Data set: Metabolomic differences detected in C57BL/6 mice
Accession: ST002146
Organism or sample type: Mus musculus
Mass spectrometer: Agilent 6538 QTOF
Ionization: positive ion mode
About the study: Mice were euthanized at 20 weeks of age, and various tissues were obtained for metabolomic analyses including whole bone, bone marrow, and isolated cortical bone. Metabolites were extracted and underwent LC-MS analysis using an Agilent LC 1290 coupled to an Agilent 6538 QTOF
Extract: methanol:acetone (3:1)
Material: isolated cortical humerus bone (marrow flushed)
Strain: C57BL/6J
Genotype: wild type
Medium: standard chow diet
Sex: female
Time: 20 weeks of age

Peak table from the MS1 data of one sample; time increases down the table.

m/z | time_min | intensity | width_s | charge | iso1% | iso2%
933.528 | 6.77 | 1.4e3 | 7 | - | - | -
276.094 | 6.80 | 5.4e3 | 11 | - | - | -
141.953 | 6.80 | 4.4e3 | 22 | - | - | -
790.547 | 6.80 | 3.6e3 | 42 | - | - | -
658.362 | 6.80 | 3.0e3 | 8 | - | - | -
389.243 | 6.80 | 2.5e3 | 7 | - | - | -
602.336 | 6.82 | 7.4e3 | 7 | - | - | -
636.382 | 6.82 | 6.0e3 | 11 | 1 | 43 | -
792.543 | 6.82 | 3.8e3 | 30 | - | - | -
757.545 | 6.82 | 3.5e3 | 18 | - | - | -
104.954 | 6.82 | 2.5e3 | 12 | - | - | -
469.809 | 6.82 | 2.2e3 | 7 | - | - | -
139.984 | 6.82 | 2.2e3 | 18 | - | - | -
887.553 | 6.82 | 1.9e3 | 38 | - | - | -
149.935 | 6.82 | 1.9e3 | 8 | - | - | -
425.805 | 6.82 | 1.8e3 | 31 | - | - | -
838.542 | 6.82 | 1.8e3 | 23 | - | - | -
421.796 | 6.82 | 1.7e3 | 7 | - | - | -
245.095 | 6.82 | 1.4e3 | 7 | - | - | -
118.907 | 6.84 | 8.2e3 | 14 | - | - | -
784.574 | 6.84 | 2.1e3 | 8 | - | - | -
115.960 | 6.86 | 5.0e3 | 48 | - | - | -
217.097 | 6.86 | 4.3e3 | 14 | - | - | -
910.537 | 6.86 | 2.2e3 | 34 | - | - | -
911.552 | 6.86 | 2.0e3 | 11 | - | - | -
470.812 | 6.86 | 1.9e3 | 8 | - | - | -
254.866 | 6.86 | 1.8e3 | 8 | - | - | -
257.242 | 6.86 | 1.6e3 | 10 | - | - | -
502.323 | 6.89 | 4.8e3 | 5 | - | - | -
552.392 | 6.89 | 4.5e3 | 7 | - | - | -
112.954 | 6.89 | 3.5e3 | 15 | - | - | -
791.554 | 6.89 | 1.9e3 | 29 | - | - | -
311.162 | 6.89 | 1.4e3 | 14 | - | - | -
312.630 | 6.91 | 7.3e3 | 7 | - | - | -
295.655 | 6.91 | 6.3e3 | 10 | - | - | -
648.273 | 6.91 | 4.8e3 | 10 | - | - | -
660.228 | 6.91 | 4.3e3 | 5 | - | - | -
313.627 | 6.91 | 3.5e3 | 7 | - | - | -
425.303 | 6.91 | 3.5e3 | 11 | - | - | -
296.151 | 6.91 | 3.4e3 | 10 | - | - | -
675.290 | 6.91 | 3.3e3 | 10 | - | - | -
589.305 | 6.91 | 2.7e3 | 14 | - | - | -
643.270 | 6.91 | 2.6e3 | 10 | - | - | -
531.240 | 6.91 | 2.4e3 | 10 | - | - | -
258.107 | 6.91 | 2.0e3 | 12 | - | - | -
339.195 | 6.91 | 1.9e3 | 8 | - | - | -
690.239 | 6.91 | 1.7e3 | 8 | - | - | -
106.062 | 6.91 | 1.4e3 | 11 | - | - | -
622.249 | 6.93 | 9.0e3 | 8 | 1 | 41 | -
1135.660 | 6.93 | 9.0e3 | 5 | 1 | 71 | -
652.281 | 6.93 | 8.4e3 | 10 | 1 | 42 | -
1091.689 | 6.93 | 7.8e3 | 5 | - | - | -
203.145 | 6.93 | 6.6e3 | 25 | - | - | -
573.307 | 6.93 | 6.2e3 | 5 | - | - | -
383.161 | 6.93 | 5.4e3 | 8 | - | - | -
601.850 | 6.93 | 5.3e3 | 5 | - | - | -
367.190 | 6.93 | 5.3e3 | 10 | - | - | -
1159.647 | 6.93 | 4.9e3 | 5 | - | - | -
538.382 | 6.93 | 4.5e3 | 5 | - | - | -
1133.645 | 6.93 | 4.4e3 | 5 | - | - | -
596.792 | 6.93 | 4.1e3 | 5 | 2 | 85 | -
1111.655 | 6.93 | 3.8e3 | 5 | 1 | 84 | -
332.617 | 6.93 | 3.2e3 | 5 | - | - | -
642.256 | 6.93 | 3.2e3 | 8 | - | - | -
663.252 | 6.93 | 2.4e3 | 7 | - | - | -
340.605 | 6.93 | 2.1e3 | 5 | - | - | -
644.259 | 6.93 | 2.0e3 | 8 | - | - | -
323.221 | 6.93 | 1.4e3 | 10 | - | - | -
289.646 | 6.95 | 7.3e3 | 8 | - | - | -
565.821 | 6.95 | 7.3e3 | 5 | - | - | -
302.626 | 6.95 | 7.2e3 | 10 | - | - | -
1069.704 | 6.95 | 4.8e3 | 5 | - | - | -
385.274 | 6.95 | 4.0e3 | 34 | - | - | -
631.321 | 6.95 | 3.6e3 | 5 | - | - | -
174.143 | 6.95 | 3.4e3 | 56 | - | - | -
628.284 | 6.95 | 3.2e3 | 10 | - | - | -
282.657 | 6.95 | 3.1e3 | 10 | - | - | -
616.260 | 6.95 | 2.5e3 | 7 | - | - | -
340.124 | 6.95 | 2.4e3 | 8 | - | - | -
268.268 | 6.95 | 1.7e3 | 7 | - | - | -
560.300 | 6.98 | 5.2e3 | 10 | - | - | -
166.133 | 6.98 | 3.7e3 | 18 | - | - | -
315.026 | 6.98 | 2.1e3 | 8 | - | - | -
1065.672 | 6.98 | 2.1e3 | 7 | - | - | -
134.891 | 6.98 | 1.8e3 | 42 | - | - | -
627.291 | 6.98 | 1.6e3 | 12 | - | - | -
237.987 | 7.00 | 6.9e3 | 12 | - | - | -
1041.673 | 7.00 | 4.8e3 | 5 | - | - | -
313.029 | 7.00 | 4.6e3 | 14 | - | - | -
532.331 | 7.00 | 4.2e3 | 5 | - | - | -
1039.660 | 7.00 | 3.7e3 | 5 | - | - | -
536.294 | 7.00 | 3.1e3 | 7 | - | - | -
1085.643 | 7.00 | 3.1e3 | 10 | 1 | 77 | 64
529.822 | 7.00 | 2.9e3 | 8 | - | - | -
305.154 | 7.00 | 2.9e3 | 37 | - | - | -
611.314 | 7.00 | 2.7e3 | 14 | - | - | -
1063.659 | 7.00 | 2.7e3 | 8 | 1 | 68 | -
1019.685 | 7.00 | 2.6e3 | 7 | - | - | -
288.635 | 7.00 | 2.2e3 | 7 | - | - | -
239.234 | 7.02 | 8.7e3 | 7 | - | - | -
596.257 | 7.02 | 8.6e3 | 7 | - | - | -
586.304 | 7.02 | 7.7e3 | 7 | - | - | -
112.987 | 7.02 | 7.5e3 | 7 | - | - | -
275.626 | 7.02 | 6.8e3 | 5 | - | - | -
296.050 | 7.02 | 6.3e3 | 10 | - | - | -
295.188 | 7.02 | 6.1e3 | 14 | - | - | -
316.021 | 7.02 | 6.0e3 | 12 | - | - | -
140.540 | 7.02 | 5.0e3 | 12 | - | - | -
603.284 | 7.02 | 4.8e3 | 10 | - | - | -
317.606 | 7.02 | 4.7e3 | 7 | - | - | -
309.618 | 7.02 | 4.6e3 | 10 | - | - | -
296.618 | 7.02 | 4.5e3 | 5 | - | - | -
576.267 | 7.02 | 4.2e3 | 8 | - | - | -
282.014 | 7.02 | 3.6e3 | 11 | - | - | -
109.099 | 7.02 | 3.5e3 | 12 | - | - | -
240.235 | 7.02 | 3.4e3 | 7 | - | - | -
149.030 | 7.02 | 3.3e3 | 10 | - | - | -
139.523 | 7.02 | 3.3e3 | 11 | - | - | -
310.028 | 7.02 | 2.9e3 | 12 | - | - | -
156.513 | 7.02 | 2.8e3 | 10 | - | - | -
425.310 | 7.02 | 2.5e3 | 5 | - | - | -
654.290 | 7.02 | 1.8e3 | 11 | - | - | -
319.188 | 7.02 | 1.8e3 | 5 | - | - | -
204.028 | 7.02 | 1.4e3 | 10 | - | - | -
516.301 | 7.05 | 9.4e3 | 8 | 1 | 23 | -
597.268 | 7.05 | 5.7e3 | 8 | - | - | -
427.321 | 7.05 | 5.3e3 | 61 | 2 | 58 | -
162.943 | 7.05 | 5.2e3 | 15 | - | - | -
258.638 | 7.05 | 4.3e3 | 5 | - | - | -
116.069 | 7.05 | 4.3e3 | 35 | - | - | -
128.960 | 7.05 | 4.2e3 | 82 | - | - | -
259.652 | 7.05 | 4.0e3 | 7 | - | - | -
459.241 | 7.05 | 3.8e3 | 8 | - | - | -
222.014 | 7.05 | 2.9e3 | 12 | - | - | -
194.001 | 7.05 | 2.7e3 | 14 | - | - | -
313.590 | 7.05 | 2.7e3 | 5 | - | - | -
195.997 | 7.05 | 1.8e3 | 10 | - | - | -
810.640 | 7.05 | 1.6e3 | 8 | - | - | -
226.158 | 7.05 | 1.5e3 | 10 | - | - | -
532.363 | 7.07 | 8.8e3 | 7 | - | - | -
413.304 | 7.07 | 4.2e3 | 46 | - | - | -
116.947 | 7.07 | 2.2e3 | 8 | - | - | -
768.544 | 7.07 | 1.5e3 | 33 | - | - | -
141.134 | 7.07 | 1.4e3 | 33 | - | - | -
426.315 | 7.09 | 6.6e3 | 48 | 2 | 54 | -
833.635 | 7.09 | 1.9e3 | 8 | - | - | -
492.302 | 7.09 | 1.8e3 | 5 | - | - | -
111.943 | 7.11 | 7.2e3 | 18 | - | - | -
490.283 | 7.11 | 5.3e3 | 5 | - | - | -
463.252 | 7.11 | 2.6e3 | 12 | - | - | -
113.068 | 7.11 | 2.4e3 | 19 | - | - | -
192.951 | 7.11 | 2.1e3 | 14 | - | - | -
387.256 | 7.11 | 2.1e3 | 52 | - | - | -
161.106 | 7.11 | 1.7e3 | 8 | - | - | -
626.342 | 7.14 | 9.5e3 | 8 | 2 | 65 | -
623.864 | 7.14 | 4.8e3 | 8 | - | - | -
272.655 | 7.14 | 4.1e3 | 10 | - | - | -
634.331 | 7.14 | 2.9e3 | 7 | 2 | 64 | -
413.806 | 7.14 | 2.4e3 | 20 | - | - | -
129.929 | 7.14 | 1.9e3 | 16 | - | - | -
269.637 | 7.14 | 1.6e3 | 11 | - | - | -
103.127 | 7.14 | 1.5e3 | 20 | - | - | -
137.962 | 7.16 | 6.9e3 | 151 | - | - | -
566.309 | 7.16 | 5.5e3 | 11 | 1 | 41 | -
302.632 | 7.16 | 4.2e3 | 5 | 2 | 54 | -
528.334 | 7.16 | 4.0e3 | 5 | - | - | -
583.293 | 7.16 | 2.8e3 | 8 | - | - | -
226.152 | 7.16 | 2.5e3 | 72 | - | - | -
633.333 | 7.16 | 2.3e3 | 8 | 2 | 56 | -
310.616 | 7.16 | 2.2e3 | 5 | - | - | -
445.263 | 7.16 | 2.1e3 | 8 | - | - | -
160.947 | 7.16 | 2.1e3 | 33 | - | - | -
428.328 | 7.16 | 1.3e3 | 20 | - | - | -
911.545 | 7.16 | 1.3e3 | 23 | - | - | -
154.129 | 7.18 | 7.8e3 | 15 | 1 | 13 | -
198.121 | 7.18 | 6.9e3 | 22 | - | - | -
133.036 | 7.18 | 3.1e3 | 29 | - | - | -
269.140 | 7.18 | 2.5e3 | 5 | - | - | -
238.997 | 7.18 | 1.6e3 | 23 | - | - | -
334.847 | 7.18 | 1.4e3 | 14 | - | - | -
114.955 | 7.20 | 6.2e3 | 34 | - | - | -
117.957 | 7.20 | 2.7e3 | 69 | - | - | -
288.014 | 7.20 | 2.7e3 | 12 | - | - | -
197.886 | 7.20 | 2.3e3 | 15 | - | - | -
379.764 | 7.20 | 1.9e3 | 31 | - | - | -
299.061 | 7.20 | 1.6e3 | 18 | - | - | -
290.013 | 7.20 | 1.3e3 | 16 | - | - | -
236.076 | 7.23 | 4.7e3 | 20 | - | - | -
176.113 | 7.23 | 2.9e3 | 22 | - | - | -
149.935 | 7.23 | 2.0e3 | 22 | - | - | -
138.969 | 7.23 | 1.6e3 | 10 | - | - | -
108.957 | 7.25 | 2.4e3 | 22 | - | - | -
169.163 | 7.25 | 2.0e3 | 11 | - | - | -
810.591 | 7.25 | 1.4e3 | 11 | - | - | -
420.311 | 7.25 | 1.4e3 | 16 | - | - | -
146.064 | 7.27 | 4.4e3 | 27 | - | - | -
104.954 | 7.27 | 2.7e3 | 38 | - | - | -
925.503 | 7.27 | 2.0e3 | 37 | - | - | -
194.854 | 7.27 | 1.4e3 | 29 | - | - | -
204.884 | 7.30 | 6.3e3 | 93 | - | - | -
